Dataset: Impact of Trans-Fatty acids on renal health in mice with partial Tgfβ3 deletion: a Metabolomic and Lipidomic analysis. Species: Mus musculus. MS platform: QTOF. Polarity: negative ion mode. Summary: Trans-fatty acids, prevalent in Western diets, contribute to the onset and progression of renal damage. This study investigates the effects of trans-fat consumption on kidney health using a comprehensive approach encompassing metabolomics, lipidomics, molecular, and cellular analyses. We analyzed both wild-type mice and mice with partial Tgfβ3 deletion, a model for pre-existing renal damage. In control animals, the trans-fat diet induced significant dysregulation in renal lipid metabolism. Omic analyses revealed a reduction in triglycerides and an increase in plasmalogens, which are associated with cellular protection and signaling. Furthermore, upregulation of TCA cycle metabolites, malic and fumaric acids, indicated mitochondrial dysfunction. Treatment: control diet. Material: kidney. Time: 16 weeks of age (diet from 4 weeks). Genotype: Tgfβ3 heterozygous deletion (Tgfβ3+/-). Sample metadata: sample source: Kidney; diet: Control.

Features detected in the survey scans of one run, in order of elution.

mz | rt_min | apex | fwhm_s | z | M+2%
115.992 | 33.78 | 9.6e2 | 15 | - | -
221.025 | 33.80 | 2.1e3 | 90 | - | -
224.908 | 33.80 | 1.8e3 | 32 | - | -
145.967 | 33.80 | 9.8e2 | 6 | - | -
395.781 | 33.82 | 1.3e3 | 85 | - | -
234.913 | 33.82 | 1.2e3 | 65 | - | -
128.930 | 33.82 | 1.1e3 | 13 | - | -
206.919 | 33.82 | 1.1e3 | 86 | - | -
237.946 | 33.82 | 9.8e2 | 11 | - | -
148.965 | 33.83 | 1.1e3 | 90 | - | -
181.977 | 33.85 | 1.7e3 | 117 | - | -
208.915 | 33.85 | 1.5e3 | 61 | - | -
323.902 | 33.85 | 1.4e3 | 71 | - | -
190.874 | 33.85 | 1.1e3 | 77 | - | -
137.988 | 33.87 | 1.4e3 | 74 | - | -
182.981 | 33.87 | 9.7e2 | 7 | - | -
172.864 | 33.88 | 2.8e3 | 54 | - | -
379.786 | 33.88 | 1.3e3 | 37 | - | -
268.949 | 33.88 | 9.7e2 | 25 | - | -
297.902 | 33.90 | 2.1e3 | 22 | - | -
615.714 | 33.90 | 1.5e3 | 46 | - | -
155.989 | 33.90 | 1.5e3 | 26 | - | -
75.004 | 33.90 | 1.1e3 | 29 | - | -
253.921 | 33.92 | 2.2e3 | 207 | - | -
221.968 | 33.93 | 2.3e3 | 47 | - | -
469.783 | 33.93 | 2.2e3 | 66 | - | -
327.972 | 33.93 | 1.6e3 | 125 | - | -
192.951 | 33.93 | 1.0e3 | 6 | - | -
132.941 | 33.95 | 1.4e3 | 90 | - | -
195.026 | 33.95 | 9.9e2 | 121 | - | -
278.853 | 33.97 | 1.4e3 | 97 | - | -
179.911 | 33.97 | 1.3e3 | 66 | - | -
207.988 | 33.98 | 1.4e3 | 10 | - | -
332.175 | 33.98 | 9.9e2 | 42 | - | -
541.712 | 34.00 | 1.2e3 | 66 | - | -
266.971 | 34.00 | 1.0e3 | 18 | - | -
266.969 | 34.02 | 1.1e3 | 71 | - | -
172.881 | 34.02 | 1.0e3 | 15 | - | -
310.985 | 34.03 | 1.4e3 | 7 | - | -
152.994 | 34.05 | 1.9e3 | 8 | - | -
